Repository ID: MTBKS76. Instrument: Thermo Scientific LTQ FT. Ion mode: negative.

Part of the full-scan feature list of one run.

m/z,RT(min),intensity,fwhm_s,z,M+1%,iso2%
269.051,5.91,2.7e4,18,-,-,-
521.172,5.91,2.5e4,12,-,-,-
768.235,5.91,2.1e4,13,-,-,-
431.104,5.91,1.5e4,13,-,-,-
217.037,5.91,1.3e4,16,-,-,-
225.061,5.93,6.7e5,16,1,8,1
405.125,5.93,2.3e5,18,1,13,-
277.033,5.93,2.3e5,21,-,-,-
457.096,5.93,1.9e5,19,1,14,-
688.172,5.93,1.3e5,9,1,27,-
526.119,5.93,1.1e5,7,-,-,-
567.178,5.93,1.0e5,15,1,23,-
359.119,5.93,8.6e4,12,-,-,-
447.136,5.93,7.7e4,10,1,15,-
346.056,5.93,6.4e4,7,-,-,-
665.145,5.93,5.3e4,10,-,-,-
503.092,5.93,4.5e4,10,-,-,-
323.029,5.93,4.1e4,10,-,-,-
678.201,5.93,3.4e4,15,2,53,-
917.137,5.93,2.2e4,13,-,-,-
706.182,5.93,2.0e4,6,-,-,-
575.020,5.93,1.5e4,9,-,-,-
223.046,5.96,1.2e5,10,-,-,-
345.104,5.96,3.4e4,9,-,-,-
403.109,5.96,2.9e4,7,-,-,-
473.152,5.96,2.4e4,6,-,-,-
537.063,5.96,2.1e4,18,-,-,-
565.163,5.96,2.1e4,6,-,-,-
498.135,5.96,2.1e4,10,-,-,-
665.214,5.96,1.2e4,10,-,-,-
311.110,5.96,1.2e4,12,-,-,-
277.023,5.98,4.1e4,13,-,-,-
837.159,5.98,1.6e4,6,-,-,-
399.025,6.00,4.8e4,13,-,-,-
528.166,6.00,4.5e4,9,-,-,-
401.023,6.00,2.7e4,15,-,-,-
823.239,6.00,2.1e4,6,-,-,-
541.058,6.00,1.6e4,6,-,-,-
542.114,6.00,1.3e4,8,-,-,-
690.220,6.00,1.3e4,12,-,-,-
643.173,6.03,7.8e4,9,1,28,-
309.023,6.03,1.6e4,6,-,-,-
362.051,6.03,1.5e4,6,-,-,-
487.130,6.03,1.5e4,12,-,-,-
191.056,6.05,1.1e5,6,-,-,-
315.093,6.05,4.6e4,9,-,-,-
576.135,6.05,3.4e4,6,-,-,-
414.081,6.05,3.3e4,6,-,-,-
533.173,6.05,1.9e4,8,-,-,-
371.120,6.08,2.6e5,8,1,12,-
362.109,6.08,1.9e5,8,-,-,-
669.192,6.08,1.8e5,8,1,29,-
542.173,6.08,1.1e5,6,1,24,-
532.144,6.08,1.1e5,8,1,24,33
352.080,6.08,9.9e4,8,-,-,-
731.194,6.08,5.8e4,5,-,-,-
831.245,6.08,5.1e4,5,-,-,-
514.134,6.08,5.0e4,8,-,-,-
524.162,6.08,4.4e4,8,-,-,-
841.273,6.08,2.2e4,5,-,-,-
626.134,6.08,1.8e4,6,-,-,-
679.221,6.11,1.6e5,8,1,31,-
816.269,6.11,4.8e4,6,-,-,-
636.204,6.11,3.7e4,5,-,-,-
182.046,6.11,3.0e4,6,-,-,-
499.157,6.11,2.9e4,5,-,-,-
868.238,6.11,2.2e4,14,-,-,-
611.145,6.13,7.6e4,10,1,22,-
647.172,6.13,5.5e4,5,-,-,-
611.196,6.13,4.2e4,7,-,-,-
551.184,6.13,1.3e4,8,-,-,-
209.067,6.16,6.3e4,10,-,-,-
389.130,6.16,5.0e4,8,-,-,-
510.125,6.16,2.9e4,7,-,-,-
330.061,6.16,2.5e4,7,-,-,-
488.105,6.16,2.3e4,5,-,-,-
294.084,6.16,1.7e4,5,-,-,-
242.052,6.19,6.2e4,10,-,-,-
220.032,6.19,4.0e4,6,-,-,-
373.077,6.19,3.5e4,8,-,-,-
337.100,6.19,3.0e4,10,-,-,-
351.057,6.19,2.8e4,6,-,-,-
515.124,6.19,2.8e4,5,-,-,-
315.081,6.19,2.6e4,5,-,-,-
357.080,6.19,2.4e4,5,-,-,-
378.077,6.19,2.4e4,5,-,-,-
541.153,6.19,1.7e4,5,-,-,-
157.037,6.19,1.4e4,6,-,-,-
255.014,6.19,1.1e4,5,-,-,-
535.130,6.19,1.1e4,6,-,-,-
404.105,6.22,3.3e4,8,1,13,-
400.096,6.22,1.4e4,6,-,-,-
379.100,6.22,1.2e4,10,-,-,-
207.051,6.22,1.1e4,36,-,-,-
337.078,6.27,5.1e4,11,-,-,-
683.168,6.27,3.9e4,8,1,24,-
259.023,6.27,1.3e4,18,-,-,-
378.098,6.30,2.3e4,8,-,-,-
309.023,6.30,1.7e4,16,-,-,-
353.073,6.32,1.5e4,20,-,-,-
